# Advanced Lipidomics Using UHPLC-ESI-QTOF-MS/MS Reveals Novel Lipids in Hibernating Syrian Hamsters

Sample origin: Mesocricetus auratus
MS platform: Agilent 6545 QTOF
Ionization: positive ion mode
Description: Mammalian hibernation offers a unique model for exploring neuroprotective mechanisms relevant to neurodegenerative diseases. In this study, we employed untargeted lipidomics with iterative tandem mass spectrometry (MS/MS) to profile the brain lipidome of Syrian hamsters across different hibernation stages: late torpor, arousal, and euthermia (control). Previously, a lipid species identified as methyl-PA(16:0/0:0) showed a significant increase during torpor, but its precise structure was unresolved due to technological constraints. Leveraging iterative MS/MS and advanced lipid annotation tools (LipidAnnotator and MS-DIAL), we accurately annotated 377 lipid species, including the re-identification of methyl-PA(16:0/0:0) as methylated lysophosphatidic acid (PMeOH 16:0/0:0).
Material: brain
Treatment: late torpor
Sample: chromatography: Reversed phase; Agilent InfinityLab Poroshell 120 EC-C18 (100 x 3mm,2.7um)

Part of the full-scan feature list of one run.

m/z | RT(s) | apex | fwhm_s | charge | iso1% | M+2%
811.586 | 279 | 1.1e3 | 18 | - | - | -
860.502 | 279 | 8.1e2 | 15 | - | - | -
816.539 | 280 | 4.6e3 | 14 | 1 | 47 | 29
786.527 | 280 | 3.4e3 | 24 | - | - | -
629.469 | 280 | 1.5e3 | 4 | - | - | -
714.433 | 280 | 1.2e3 | 4 | - | - | -
405.368 | 280 | 1.1e3 | 101 | - | - | -
776.505 | 281 | 8.7e2 | 18 | - | - | -
689.503 | 281 | 8.6e2 | 31 | - | - | -
163.968 | 281 | 8.5e2 | 130 | - | - | -
384.360 | 281 | 7.7e2 | 18 | - | - | -
601.517 | 281 | 7.6e2 | 23 | - | - | -
798.528 | 282 | 2.4e3 | 29 | - | - | -
370.432 | 282 | 1.1e3 | 56 | - | - | -
810.528 | 282 | 7.9e2 | 16 | - | - | -
523.400 | 283 | 3.2e3 | 5 | 1 | 41 | -
975.665 | 283 | 3.1e3 | 4 | 1 | 60 | -
848.611 | 283 | 2.2e3 | 12 | 1 | 61 | -
545.381 | 283 | 1.7e3 | 5 | - | - | -
824.522 | 283 | 1.7e3 | 18 | - | - | -
934.639 | 284 | 1.6e3 | 4 | 1 | 60 | -
784.574 | 284 | 1.4e3 | 37 | - | - | -
796.513 | 285 | 2.9e3 | 10 | 1 | 53 | -
756.554 | 285 | 2.4e3 | 8 | 1 | 54 | -
747.501 | 285 | 1.5e3 | 42 | - | - | -
399.349 | 285 | 1.4e3 | 39 | - | - | -
823.568 | 285 | 1.1e3 | 13 | - | - | -
860.558 | 285 | 9.4e2 | 20 | - | - | -
371.162 | 285 | 8.0e2 | 31 | - | - | -
441.334 | 286 | 3.9e3 | 5 | - | - | -
802.524 | 286 | 2.3e3 | 28 | 1 | 44 | -
442.337 | 286 | 2.3e3 | 43 | - | - | -
443.347 | 286 | 2.1e3 | 8 | - | - | -
477.403 | 286 | 9.7e2 | 11 | - | - | -
250.144 | 286 | 8.1e2 | 156 | - | - | -
477.368 | 287 | 2.9e3 | 52 | 1 | 45 | 20
885.547 | 287 | 1.2e3 | 11 | 1 | 54 | -
419.351 | 287 | 1.1e3 | 5 | - | - | -
441.297 | 287 | 8.1e2 | 54 | - | - | -
367.336 | 288 | 3.7e3 | 10 | 1 | 32 | -
838.557 | 288 | 3.1e3 | 19 | 1 | 56 | -
817.573 | 288 | 2.2e3 | 22 | - | - | -
901.542 | 288 | 1.1e3 | 11 | 1 | 71 | -
730.499 | 288 | 1.1e3 | 20 | - | - | -
386.351 | 288 | 8.4e2 | 12 | - | - | -
569.453 | 289 | 8.2e2 | 31 | - | - | -
874.626 | 289 | 7.7e2 | 9 | - | - | -
419.315 | 290 | 3.6e3 | 48 | - | - | -
723.550 | 290 | 1.5e3 | 26 | 1 | 58 | -
729.491 | 290 | 1.3e3 | 26 | - | - | -
752.486 | 290 | 7.9e2 | 4 | - | - | -
818.496 | 290 | 7.5e2 | 20 | - | - | -
384.339 | 291 | 2.3e3 | 6 | - | - | -
596.510 | 291 | 1.1e3 | 48 | - | - | -
794.528 | 291 | 1.1e3 | 10 | 1 | 57 | -
762.512 | 291 | 1.1e3 | 9 | - | - | -
844.568 | 291 | 1.0e3 | 35 | 1 | 52 | -
411.322 | 291 | 8.1e2 | 4 | - | - | -
783.571 | 292 | 2.7e3 | 35 | - | - | -
762.563 | 292 | 1.7e3 | 12 | - | - | -
850.523 | 292 | 1.7e3 | 20 | 1 | 71 | -
836.541 | 292 | 1.5e3 | 27 | - | - | -
872.612 | 292 | 1.2e3 | 6 | 1 | 57 | -
780.555 | 292 | 1.2e3 | 7 | - | - | -
763.557 | 292 | 1.1e3 | 9 | - | - | -
464.430 | 292 | 1.1e3 | 49 | - | - | -
745.485 | 292 | 8.3e2 | 28 | - | - | -
864.574 | 292 | 8.1e2 | 21 | - | - | -
755.578 | 292 | 8.0e2 | 36 | - | - | -
195.122 | 293 | 3.0e3 | 388 | - | - | -
834.531 | 293 | 1.3e3 | 24 | 1 | 64 | -
705.538 | 293 | 8.8e2 | 16 | - | - | -
796.546 | 294 | 4.5e3 | 8 | 1 | 51 | -
591.473 | 294 | 3.7e3 | 5 | 1 | 30 | -
781.557 | 294 | 3.1e3 | 16 | 1 | 53 | -
488.394 | 294 | 1.4e3 | 40 | - | - | -
415.320 | 294 | 8.2e2 | 5 | - | - | -
552.483 | 295 | 1.2e3 | 52 | - | - | -
754.501 | 295 | 1.1e3 | 15 | 1 | 69 | -
822.596 | 296 | 1.3e3 | 8 | - | - | -
740.529 | 296 | 9.8e2 | 6 | - | - | -
400.347 | 296 | 7.4e2 | 42 | - | - | -
835.635 | 297 | 3.4e3 | 7 | 1 | 38 | -
880.564 | 297 | 1.1e3 | 13 | - | - | -
580.433 | 297 | 1.0e3 | 5 | - | - | -
738.507 | 297 | 9.0e2 | 5 | - | - | -
788.583 | 297 | 7.8e2 | 8 | - | - | -
840.571 | 298 | 3.3e3 | 28 | 1 | 52 | -
796.513 | 298 | 2.0e3 | 13 | - | - | -
848.573 | 298 | 8.8e2 | 27 | - | - | -
1536.836 | 298 | 7.8e2 | 4 | - | - | -
1086.047 | 299 | 3.8e3 | 5 | 2 | 110 | -
1108.029 | 299 | 2.7e3 | 4 | 2 | 136 | -
1119.019 | 299 | 2.5e3 | 5 | 2 | 90 | -
1130.011 | 299 | 2.0e3 | 5 | 2 | 87 | -
1141.001 | 299 | 1.4e3 | 6 | 2 | 122 | -
778.503 | 299 | 1.2e3 | 23 | - | - | -
1097.037 | 300 | 2.3e3 | 6 | 2 | 124 | -
420.319 | 300 | 1.3e3 | 53 | - | - | -
112.095 | 300 | 1.3e3 | 243 | - | - | -
756.517 | 300 | 9.2e2 | 38 | - | - | -
606.451 | 300 | 8.1e2 | 5 | - | - | -
823.579 | 300 | 7.9e2 | 7 | - | - | -
508.457 | 301 | 1.2e3 | 42 | - | - | -
769.589 | 301 | 1.2e3 | 69 | - | - | -
703.527 | 301 | 1.0e3 | 21 | - | - | -
492.441 | 301 | 9.1e2 | 5 | - | - | -
717.529 | 301 | 7.5e2 | 40 | - | - | -
824.576 | 302 | 3.6e3 | 10 | 1 | 49 | 22
860.647 | 302 | 1.9e3 | 7 | 1 | 68 | -
794.531 | 302 | 1.3e3 | 5 | - | - | -
298.347 | 302 | 1.2e3 | 112 | - | - | -
384.338 | 302 | 9.9e2 | 5 | - | - | -
520.473 | 302 | 8.9e2 | 4 | - | - | -
615.487 | 302 | 8.9e2 | 49 | - | - | -
830.598 | 302 | 8.6e2 | 27 | - | - | -
699.547 | 302 | 7.6e2 | 36 | 1 | 70 | -
683.556 | 302 | 7.5e2 | 80 | - | - | -
1076.032 | 303 | 4.9e3 | 6 | 2 | 128 | -
1098.015 | 303 | 4.9e3 | 5 | 2 | 132 | -
618.507 | 303 | 4.1e3 | 7 | 1 | 55 | -
1109.007 | 303 | 3.6e3 | 5 | 2 | 132 | -
1119.998 | 303 | 3.1e3 | 5 | 2 | 104 | -
763.547 | 303 | 1.9e3 | 11 | - | - | -
578.514 | 303 | 1.8e3 | 13 | 1 | 46 | -
1494.825 | 303 | 1.4e3 | 5 | 1 | 87 | -
1131.490 | 303 | 1.1e3 | 5 | - | - | -
1214.471 | 303 | 1.0e3 | 4 | 1 | 59 | -
1472.845 | 303 | 9.6e2 | 5 | 1 | 79 | -
846.566 | 303 | 7.5e2 | 14 | - | - | -
1131.993 | 303 | 7.5e2 | 4 | - | - | -
562.519 | 304 | 2.2e3 | 9 | 1 | 42 | -
602.512 | 304 | 2.1e3 | 9 | 1 | 48 | -
1056.536 | 304 | 1.0e3 | 4 | - | - | -
100.112 | 304 | 7.3e2 | 161 | - | - | -
506.457 | 305 | 9.9e2 | 6 | - | - | -
823.562 | 305 | 8.7e2 | 41 | - | - | -
837.546 | 305 | 8.4e2 | 35 | - | - | -
409.325 | 306 | 5.6e3 | 5 | - | - | -
178.125 | 306 | 9.9e2 | 61 | - | - | -
425.304 | 306 | 8.6e2 | 8 | - | - | -
385.346 | 307 | 5.5e3 | 5 | 1 | 27 | 18
423.342 | 307 | 4.2e3 | 5 | - | - | -
481.399 | 307 | 1.3e3 | 7 | - | - | -
853.628 | 307 | 1.1e3 | 17 | - | - | -
425.338 | 307 | 1.0e3 | 7 | - | - | -
114.110 | 307 | 8.0e2 | 77 | - | - | -
620.517 | 307 | 7.5e2 | 8 | - | - | -
760.549 | 309 | 3.0e3 | 9 | 1 | 48 | -
708.544 | 309 | 8.0e2 | 41 | - | - | -
783.534 | 309 | 7.4e2 | 7 | - | - | -
621.483 | 310 | 4.3e3 | 5 | 1 | 37 | 14
545.420 | 310 | 1.1e3 | 9 | - | - | -
493.419 | 310 | 7.5e2 | 10 | - | - | -
758.567 | 311 | 1.6e3 | 8 | 1 | 46 | -
781.521 | 311 | 8.8e2 | 18 | - | - | -
896.559 | 312 | 2.0e3 | 12 | 1 | 55 | -
922.561 | 312 | 8.3e2 | 14 | - | - | -
876.642 | 313 | 2.5e3 | 26 | 1 | 54 | -
820.508 | 313 | 9.5e2 | 21 | - | - | -
521.431 | 313 | 8.5e2 | 7 | - | - | -
420.404 | 313 | 8.4e2 | 57 | - | - | -
461.430 | 313 | 8.0e2 | 51 | - | - | -
433.331 | 314 | 7.5e2 | 63 | - | - | -
763.602 | 315 | 9.3e2 | 7 | - | - | -
750.529 | 316 | 2.0e3 | 9 | 1 | 44 | -
750.564 | 316 | 1.7e3 | 23 | - | - | -
722.511 | 316 | 1.6e3 | 141 | - | - | -
860.648 | 316 | 1.1e3 | 16 | 1 | 57 | -
767.576 | 317 | 3.4e3 | 52 | - | - | -
822.559 | 317 | 1.9e3 | 52 | - | - | -
716.520 | 317 | 1.1e3 | 24 | - | - | -
832.616 | 318 | 2.9e3 | 17 | 1 | 48 | -
734.531 | 320 | 1.1e3 | 16 | 1 | 44 | -
789.546 | 320 | 8.3e2 | 30 | - | - | -
241.003 | 321 | 1.6e3 | 189 | - | - | -
162.112 | 321 | 9.4e2 | 196 | - | - | -
640.594 | 322 | 7.4e2 | 6 | - | - | -
804.535 | 323 | 1.8e3 | 17 | 1 | 44 | -
951.490 | 323 | 9.7e2 | 4 | 2 | 110 | -
742.538 | 324 | 2.0e3 | 11 | - | - | -
791.566 | 324 | 1.4e3 | 5 | - | - | -
962.481 | 324 | 1.3e3 | 5 | 2 | 76 | -
846.584 | 324 | 1.2e3 | 24 | - | - | -
973.471 | 324 | 1.0e3 | 6 | 2 | 113 | -
940.499 | 324 | 9.8e2 | 6 | 2 | 110 | -
984.460 | 324 | 9.6e2 | 8 | 2 | 102 | -
760.549 | 325 | 4.8e3 | 11 | 1 | 44 | -
713.497 | 325 | 9.3e2 | 46 | - | - | -
738.507 | 325 | 8.1e2 | 24 | - | - | -
631.483 | 326 | 2.5e3 | 5 | 1 | 47 | -
768.580 | 326 | 1.9e3 | 30 | - | - | -
731.506 | 326 | 1.7e3 | 25 | - | - | -
732.514 | 326 | 1.5e3 | 19 | 1 | 55 | -
834.611 | 326 | 1.2e3 | 8 | 1 | 51 | -
366.140 | 326 | 8.2e2 | 8 | - | - | -
399.353 | 326 | 7.8e2 | 52 | - | - | -
919.494 | 327 | 2.6e3 | 11 | 2 | 91 | -
930.986 | 327 | 2.4e3 | 11 | - | - | -
784.583 | 327 | 1.2e3 | 11 | - | - | -
